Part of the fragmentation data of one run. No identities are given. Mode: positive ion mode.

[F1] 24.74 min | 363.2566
• 99.084 492
• 149.021 190
• 247.026 999
• 247.964 22
• 261.196 21
• 265.216 278
• 289.203 25
• 303.118 33
• 307.058 29
• 345.235 150

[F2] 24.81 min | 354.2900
• 103.026 999
• 175.028 750
• 266.941 387
• 284.983 24
• 309.106 66
• 336.302 115
• 337.285 389
• 339.015 26

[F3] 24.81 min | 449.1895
• 97.005 87
• 117.010 999
• 135.020 23
• 147.021 348
• 147.117 24
• 149.036 108
• 159.021 79
• 165.031 206
• 179.047 81
• 197.057 69
• 210.992 23
• 211.052 47
• 213.008 68
• 215.083 39
• 243.018 275
• 323.177 20
• 361.098 43
• 417.159 22

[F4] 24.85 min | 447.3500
• 85.122 147
• 141.060 686
• 149.018 33
• 193.053 27
• 289.067 999
• 307.246 343
• 331.228 32
• 341.197 36
• 343.067 40
• 384.247 67
• 386.155 22
• 387.239 70
• 388.738 36
• 391.152 29
• 402.320 62
• 403.274 30
• 405.140 37
• 411.354 26
• 429.262 303
• 430.214 36
• 431.136 912

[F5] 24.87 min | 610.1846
• 149.045 147
• 167.056 25
• 221.085 276
• 225.043 21
• 239.095 137
• 267.000 46
• 281.052 163
• 285.010 314
• 299.062 197
• 344.978 46
• 355.071 999
• 400.985 113
• 415.038 84
• 418.996 58

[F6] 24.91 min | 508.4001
• 289.232 35
• 307.116 463
• 307.863 23
• 371.095 31
• 421.307 21
• 445.269 999
• 463.204 438
• 490.439 96
• 491.806 41
• 508.393 58

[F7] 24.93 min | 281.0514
• 97.127 27
• 104.976 60
• 113.073 33
• 123.039 36
• 125.058 28
• 137.089 27
• 151.118 38
• 163.081 35
• 169.098 49
• 179.192 103
• 183.203 28
• 193.244 81
• 197.211 37
• 207.232 55
• 221.109 350
• 222.996 130
• 225.175 59
• 235.229 233
• 235.934 30
• 245.191 350
• 263.169 999
• 264.212 44

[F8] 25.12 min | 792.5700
• 605.503 108
• 606.607 198
• 607.596 999
• 608.555 25
• 651.658 46
• 663.373 53
• 747.478 27
• 774.635 82
• 775.556 26
• 783.704 21

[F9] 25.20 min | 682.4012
• 297.126 22
• 353.188 304
• 525.218 74
• 581.281 513
• 637.343 999

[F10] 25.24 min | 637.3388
• 147.117 45
• 165.031 494
• 173.037 25
• 229.099 51
• 239.083 50
• 241.063 173
• 297.126 278
• 337.024 67
• 353.188 999
• 393.087 72
• 469.115 23
• 469.159 32
• 525.157 54
• 525.224 213
• 581.202 34
• 581.285 341
• 637.342 132

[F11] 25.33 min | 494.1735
• 258.310 32
• 293.244 46
• 304.258 34
• 307.214 90
• 337.844 27
• 355.431 42
• 362.242 25
• 364.261 37
• 394.942 33
• 406.256 50
• 421.451 42
• 431.264 313
• 434.203 87
• 445.193 100
• 448.354 62
• 449.326 999
• 450.417 55
• 452.276 30
• 458.489 58
• 459.313 54
• 476.356 624
• 477.306 141

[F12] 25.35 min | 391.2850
• 113.100 301
• 148.929 854
• 166.924 189
• 261.065 204
• 279.091 999
• 279.933 23
• 303.140 21
• 331.227 37
• 333.282 22
• 346.240 43
• 373.282 112

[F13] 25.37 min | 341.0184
• 91.058 28
• 324.987 933
• 341.019 999

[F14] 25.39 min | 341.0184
• 123.137 34
• 173.018 54
• 186.970 46
• 209.125 51
• 211.141 40
• 227.099 40
• 239.165 34
• 253.074 42
• 257.116 74
• 266.993 69
• 281.191 127
• 283.183 68
• 285.192 82
• 295.193 35
• 296.138 120
• 298.139 44
• 299.207 80
• 309.310 35
• 322.317 158
• 323.218 242
• 324.941 999
• 325.951 217

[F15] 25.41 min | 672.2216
• 237.128 255
• 281.088 76
• 297.031 85
• 355.058 208
• 371.148 51
• 387.165 42
• 573.632 28
• 574.569 45
• 577.096 361
• 584.464 32
• 585.500 38
• 593.191 35
• 595.140 111
• 609.088 999
• 609.787 60
• 612.455 53
• 613.424 32
• 616.224 30
• 627.583 33
• 637.302 91
• 654.526 135
• 655.492 66

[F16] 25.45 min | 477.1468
• 123.094 98
• 151.134 45
• 171.075 45
• 181.019 48
• 249.241 43
• 255.114 58
• 279.273 66
• 337.143 53
• 377.304 67
• 396.312 46
• 405.241 48
• 409.345 53
• 417.324 124
• 419.302 141
• 431.524 58
• 432.333 57
• 434.169 46
• 435.259 57
• 458.408 107
• 459.389 999
• 460.407 879
• 468.789 55

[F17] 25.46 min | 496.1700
• 109.139 39
• 123.097 31
• 125.083 34
• 184.059 180
• 291.229 48
• 345.120 48
• 355.237 39
• 364.340 45
• 397.232 49
• 410.997 41
• 414.228 42
• 415.378 41
• 433.406 221
• 436.351 104
• 447.251 355
• 450.323 101
• 451.358 456
• 454.303 44
• 461.213 61
• 478.278 999
• 479.411 359
• 485.373 38

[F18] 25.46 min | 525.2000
• 104.107 510
• 133.011 26
• 142.836 21
• 172.179 23
• 184.074 999
• 185.076 72
• 207.214 24
• 241.060 25
• 297.126 366
• 341.315 31
• 358.067 28
• 361.024 34
• 362.031 41
• 363.389 22
• 389.758 27
• 469.113 66
• 506.364 57
• 507.364 38

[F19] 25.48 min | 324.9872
• 109.112 41
• 123.113 39
• 165.169 38
• 193.075 74
• 213.166 86
• 219.115 38
• 224.994 44
• 233.098 39
• 253.212 36
• 259.274 119
• 265.230 131
• 267.193 245
• 268.260 86
• 279.136 238
• 280.138 114
• 282.198 41
• 283.192 86
• 289.311 169
• 293.235 75
• 306.360 257
• 307.289 999
• 308.181 87

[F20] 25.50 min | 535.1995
• 194.985 105
• 268.283 82
• 277.070 76
• 327.255 97
• 341.153 353
• 363.271 95
• 415.444 101
• 418.230 68
• 458.269 97
• 459.348 99
• 461.274 112
• 472.399 139
• 475.465 374
• 476.313 114
• 477.397 114
• 479.371 84
• 489.592 150
• 490.583 139
• 503.553 78
• 516.581 268
• 517.460 999
• 518.206 245

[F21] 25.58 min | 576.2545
• 263.135 108
• 301.223 133
• 313.318 125
• 319.394 97
• 323.204 89
• 385.187 115
• 428.385 88
• 442.744 119
• 445.173 142
• 446.383 97
• 495.289 88
• 500.263 119
• 502.313 156
• 513.344 306
• 516.269 186
• 517.704 165
• 531.322 291
• 540.342 260
• 541.212 85
• 557.755 174
• 558.420 999
• 559.438 896

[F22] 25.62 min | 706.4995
• 183.963 999
• 184.964 27
• 311.107 22
• 336.198 31
• 380.352 27
• 393.665 24
• 444.282 24
• 489.278 23
• 510.465 24
• 521.428 33
• 523.387 42
• 608.574 80
• 632.543 28
• 644.665 38
• 646.279 67
• 648.536 195
• 650.399 24
• 661.493 116
• 663.264 25
• 666.019 24
• 688.485 252
• 689.460 59

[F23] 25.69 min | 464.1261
• 99.045 761
• 100.112 956
• 102.888 603
• 107.989 485
• 128.016 504
• 131.875 518
• 135.907 487
• 208.219 480
• 217.946 451
• 324.966 999
• 341.008 727
• 361.037 492
• 366.086 449
• 398.024 569
• 402.170 498

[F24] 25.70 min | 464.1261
• 113.070 28
• 123.044 42
• 171.169 31
• 307.201 70
• 310.375 28
• 334.311 83
• 343.185 61
• 350.283 33
• 388.343 42
• 401.193 144
• 403.471 54
• 404.349 80
• 406.085 50
• 407.470 61
• 408.193 113
• 419.249 576
• 428.493 30
• 429.396 30
• 445.401 159
• 446.396 437
• 447.122 999
• 447.771 35

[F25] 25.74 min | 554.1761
• 195.117 109
• 199.071 302
• 239.145 115
• 311.250 517
• 424.304 110
• 431.157 152
• 449.264 152
• 455.301 162
• 463.396 112
• 465.334 102
• 473.416 370
• 491.347 859
• 494.288 102
• 496.423 190
• 508.521 300
• 509.431 999
• 518.284 207
• 519.257 224
• 535.644 200
• 536.484 518
• 537.359 664
• 545.444 135

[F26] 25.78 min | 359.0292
• 128.949 88
• 169.049 131
• 203.115 173
• 233.262 101
• 237.139 146
• 245.211 90
• 247.231 221
• 260.038 89
• 269.926 89
• 271.135 176
• 275.130 125
• 296.202 123
• 299.064 296
• 299.851 129
• 313.222 275
• 314.234 562
• 315.225 179
• 323.270 106
• 339.021 87
• 341.189 999
• 342.168 539
• 342.972 211

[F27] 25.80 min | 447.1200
• 114.904 25
• 149.045 424
• 150.043 44
• 151.042 128
• 167.055 81
• 185.944 25
• 225.044 76
• 227.039 42
• 232.810 27
• 305.216 26
• 326.981 91
• 331.773 24
• 341.018 100
• 342.019 73
• 343.016 673
• 344.994 46
• 359.029 176
• 360.030 169
• 361.027 999
• 421.749 23
• 431.076 38
• 435.371 26

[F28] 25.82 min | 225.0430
• 95.079 23
• 123.073 35
• 140.925 43
• 151.089 21
• 161.175 28
• 165.038 69
• 167.050 28
• 169.106 25
• 183.055 188
• 189.131 73
• 193.127 27
• 197.087 22
• 207.166 449
• 208.936 999
• 211.104 22

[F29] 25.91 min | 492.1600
• 141.074 56
• 288.980 47
• 307.239 22
• 338.335 36
• 403.113 22
• 404.030 53
• 411.239 28
• 418.322 23
• 429.162 41
• 432.287 42
• 446.660 81
• 447.326 999
• 448.317 21
• 473.397 67
• 474.375 285

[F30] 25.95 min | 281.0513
• 104.949 32
• 123.111 72
• 137.164 37
• 141.126 25
• 151.148 34
• 169.120 29
• 183.126 25
• 193.181 58
• 197.249 25
• 207.149 36
• 211.197 45
• 219.234 34
• 221.101 949
• 221.850 29
• 223.082 78
• 235.296 107
• 239.163 48
• 245.227 207
• 249.231 41
• 253.239 35
• 263.271 999
• 264.217 74

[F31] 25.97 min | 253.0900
• 97.126 52
• 111.148 56
• 127.079 30
• 147.047 41
• 165.106 41
• 169.039 89
• 171.001 34
• 177.073 36
• 183.109 38
• 192.950 252
• 195.074 529
• 196.151 21
• 197.174 111
• 207.213 84
• 209.199 29
• 210.980 765
• 211.982 45
• 217.175 201
• 235.183 999
• 236.072 108

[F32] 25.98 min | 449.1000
• 243.075 44
• 285.026 29
• 307.280 27
• 342.871 27
• 345.146 70
• 361.326 35
• 363.450 30
• 368.311 31
• 386.327 70
• 389.404 40
• 391.442 89
• 393.109 139
• 403.389 32
• 404.327 109
• 405.065 48
• 408.188 31
• 413.282 39
• 421.404 27
• 430.734 154
• 431.374 596
• 432.287 125
• 433.187 999

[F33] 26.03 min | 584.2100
• 199.125 35
• 223.032 42
• 225.069 39
• 296.947 24
• 311.292 84
• 356.324 24
• 357.067 66
• 371.149 418
• 372.123 305
• 373.053 999
• 373.680 43
• 431.147 35
• 447.161 45
• 461.276 24
• 503.388 47
• 520.545 60
• 521.197 448
• 526.386 34
• 538.756 52
• 539.456 50
• 566.411 72
• 567.484 102

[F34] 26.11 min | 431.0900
• 98.984 197
• 147.066 31
• 149.045 417
• 150.044 61
• 151.042 138
• 167.056 93
• 169.052 31
• 208.953 32
• 225.043 55
• 227.039 29
• 311.295 103
• 312.298 21
• 325.987 24
• 326.985 96
• 341.018 122
• 342.019 128
• 343.016 589
• 344.998 30
• 359.029 194
• 360.030 206
• 361.027 999
• 431.088 46

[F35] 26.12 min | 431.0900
• 311.277 45
• 320.887 64
• 341.006 174
• 342.020 208
• 342.995 999
• 343.913 26
• 361.008 29
• 415.027 92

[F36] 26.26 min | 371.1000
• 128.977 52
• 147.007 52
• 195.022 85
• 241.190 60
• 259.209 195
• 295.067 48
• 311.133 39
• 328.995 439
• 353.207 115
• 355.092 999
• 355.999 30

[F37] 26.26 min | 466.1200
• 294.316 999
• 312.327 266
• 328.037 21
• 392.292 44
• 446.931 22

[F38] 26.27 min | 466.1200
• 294.352 43
• 312.335 242
• 403.363 44
• 405.919 29
• 408.244 20
• 421.298 155
• 423.433 29
• 447.449 84
• 448.355 999
• 449.198 188

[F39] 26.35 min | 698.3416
• 95.109 25
• 137.043 29
• 145.047 24
• 169.020 30
• 191.143 28
• 255.186 30
• 279.782 25
• 281.050 29
• 329.097 64
• 393.425 35
• 409.057 33
• 541.158 397
• 597.220 999
• 628.778 29
• 653.283 612
• 679.061 29
• 686.630 28

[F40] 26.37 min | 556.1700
• 91.997 124
• 100.112 222
• 153.993 120
• 165.044 146
• 199.133 999
• 200.136 639
• 311.296 800
• 312.298 949
• 326.849 149
• 354.807 156
• 391.787 130
• 476.692 117
• 482.994 150

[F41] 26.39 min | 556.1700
• 123.102 152
• 199.070 286
• 200.119 216
• 201.066 131
• 231.042 152
• 267.280 123
• 311.225 385
• 312.282 620
• 417.155 132
• 433.118 227
• 457.268 178
• 468.340 120
• 475.345 212
• 493.472 915
• 495.971 239
• 498.230 176
• 510.444 208
• 511.340 525
• 537.534 249
• 538.565 748
• 539.408 999
• 547.887 180

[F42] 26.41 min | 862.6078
• 110.022 42
• 120.966 189
• 184.074 112
• 207.998 999
• 219.176 43
• 298.728 29
• 299.070 24
• 336.192 56
• 362.135 24
• 382.278 24
• 578.623 25
• 655.563 184
• 677.549 180
• 745.889 28
• 775.524 119
• 832.201 26

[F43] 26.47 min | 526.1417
• 184.080 40
• 341.329 140
• 385.304 39
• 409.499 27
• 421.328 60
• 435.457 43
• 445.397 71
• 447.358 33
• 449.171 52
• 463.369 340
• 465.453 36
• 468.502 32
• 470.275 47
• 480.589 104
• 481.397 653
• 482.284 34
• 483.950 28
• 491.513 29
• 494.493 28
• 507.455 137
• 508.353 999
• 509.404 357

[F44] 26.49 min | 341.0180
• 123.078 136
• 127.026 115
• 165.122 184
• 193.180 123
• 209.163 250
• 211.194 121
• 225.034 164
• 239.183 126
• 253.186 240
• 267.170 516
• 281.189 634
• 282.709 240
• 285.195 239
• 295.216 307
• 296.120 513
• 299.107 506
• 305.204 202
• 309.231 337
• 322.386 370
• 323.219 999
• 324.773 703
• 326.068 543

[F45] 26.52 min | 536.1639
• 147.066 39
• 149.045 539
• 167.056 121
• 221.084 126
• 223.064 111
• 225.043 37
• 239.095 57
• 281.052 754
• 299.062 999
• 326.966 61
• 341.018 99
• 344.977 233
• 355.069 24
• 359.029 154
• 415.037 449

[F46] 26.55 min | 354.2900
• 103.036 999
• 175.063 794
• 266.990 378
• 267.855 21
• 285.043 24
• 309.123 44
• 336.347 106
• 337.213 408

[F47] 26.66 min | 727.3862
• 369.163 57
• 370.201 87
• 481.403 38
• 598.397 35
• 607.629 117
• 629.625 503
• 646.574 21
• 653.464 188
• 654.448 999
• 655.530 21
• 664.406 32
• 667.306 43
• 669.339 889
• 670.434 21
• 682.546 22
• 709.572 44
• 710.477 25

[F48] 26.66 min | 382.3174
• 90.071 35
• 97.101 37
• 100.901 34
• 103.076 999
• 119.071 50
• 187.223 50
• 272.054 42
• 306.792 36
• 364.218 46

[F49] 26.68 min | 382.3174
• 103.042 999
• 175.066 600
• 188.800 26
• 195.038 21
• 220.261 37
• 245.272 22
• 253.183 27
• 269.082 25
• 284.291 26
• 311.160 24
• 322.262 54
• 323.322 40
• 324.292 37
• 337.186 266
• 338.128 29
• 340.118 24
• 346.243 43
• 347.181 24
• 364.233 430
• 365.309 178
• 373.189 27

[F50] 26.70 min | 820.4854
• 547.480 56
• 549.512 52
• 626.960 86
• 634.658 81
• 635.562 563
• 636.480 46
• 679.561 78
• 702.392 67
• 704.743 54
• 732.331 47
• 733.572 86
• 757.368 101
• 760.521 69
• 762.528 51
• 763.466 46
• 773.473 694
• 775.510 74
• 785.583 47
• 789.502 999
• 801.883 140
• 802.562 416
• 803.527 109

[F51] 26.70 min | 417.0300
• 98.122 13
• 199.048 13
• 305.095 14
• 326.966 30
• 327.968 18
• 328.964 180
• 344.976 123
• 345.977 84
• 346.975 591
• 361.158 47
• 401.004 18
• 417.036 999

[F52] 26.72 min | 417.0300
• 283.237 68
• 305.175 73
• 312.223 80
• 327.032 113
• 327.936 139
• 328.923 999
• 343.116 125
• 347.025 128
• 353.351 102
• 356.415 103
• 357.187 223
• 359.008 179
• 361.119 278
• 371.247 309
• 372.272 265
• 375.049 82
• 380.986 93
• 398.492 153
• 399.302 568
• 400.215 131
• 401.053 156
• 408.894 84

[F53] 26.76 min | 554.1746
• 199.120 283
• 311.266 694
• 371.164 167
• 433.382 94
• 457.443 81
• 465.394 82
• 472.682 87
• 473.467 335
• 477.511 97
• 480.387 84
• 490.551 82
• 491.388 536
• 494.166 142
• 496.432 198
• 508.468 899
• 509.387 999
• 510.079 109
• 518.713 139
• 535.574 180
• 536.501 395
• 537.409 321
• 538.168 93

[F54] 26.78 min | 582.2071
• 223.005 58
• 355.036 55
• 371.060 999
• 429.092 113
• 446.985 36
• 519.167 169
• 526.224 37
• 537.381 58
• 564.388 47

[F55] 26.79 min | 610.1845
• 149.045 160
• 167.056 39
• 221.085 274
• 225.043 22
• 239.095 135
• 266.999 50
• 281.052 135
• 285.010 282
• 299.063 174
• 344.977 50
• 355.071 999
• 400.985 122
• 415.037 92
• 418.996 63
• 489.055 21

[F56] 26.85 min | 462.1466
• 332.171 22
• 363.252 23
• 381.230 21
• 399.296 51
• 401.724 26
• 417.271 75
• 443.254 70
• 444.406 219
• 445.131 999

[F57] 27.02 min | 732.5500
• 183.986 999
• 523.498 21
• 546.568 21
• 547.512 30
• 591.658 24
• 634.573 28
• 672.784 21
• 674.631 28
• 714.621 103
• 715.570 90

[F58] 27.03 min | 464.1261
• 100.112 999
• 128.932 576
• 323.904 665
• 361.022 785
• 394.987 761

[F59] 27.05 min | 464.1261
• 122.992 33
• 334.221 46
• 401.323 66
• 403.468 39
• 404.302 25
• 406.331 24
• 419.347 325
• 420.262 21
• 427.469 35
• 428.473 27
• 445.357 152
• 446.875 999

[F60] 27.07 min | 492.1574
• 140.993 26
• 289.129 25
• 341.066 46
• 341.998 55
• 404.041 33
• 429.156 51
• 432.351 25
• 433.422 32
• 434.282 24
• 447.229 999
• 473.386 73
• 474.351 156
• 475.374 37

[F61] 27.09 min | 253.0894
• 123.113 35
• 137.142 58
• 155.128 24
• 169.051 65
• 177.167 35
• 193.069 195
• 195.023 463
• 197.081 56
• 207.182 78
• 211.003 695
• 211.763 25
• 217.201 183
• 225.177 30
• 235.157 999
• 236.057 45

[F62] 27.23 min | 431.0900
• 98.984 265
• 149.045 361
• 150.044 53
• 151.042 128
• 167.056 84
• 169.053 26
• 208.953 53
• 210.951 22
• 225.043 45
• 227.040 23
• 311.295 64
• 326.985 64
• 341.019 110
• 342.020 121
• 343.016 649
• 345.001 30
• 359.030 180
• 360.030 195
• 361.027 999
• 431.088 65

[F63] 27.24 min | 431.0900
• 311.293 29
• 319.009 35
• 320.939 67
• 341.021 184
• 342.040 190
• 343.034 999
• 361.075 23
• 415.039 123

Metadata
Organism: Mus musculus
Acquired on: LTQ Orbitrap Velos
Preparation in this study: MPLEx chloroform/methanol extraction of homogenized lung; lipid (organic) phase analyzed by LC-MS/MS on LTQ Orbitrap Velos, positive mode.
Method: lipidomics LC-MS/MS positive mode, LTQ Orbitrap Velos
Material: lung
Treatment: mock infection (PBS)
Time: 2 days
Data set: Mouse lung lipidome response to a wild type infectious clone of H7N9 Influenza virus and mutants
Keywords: omics, lipidomics, H7N9
Repository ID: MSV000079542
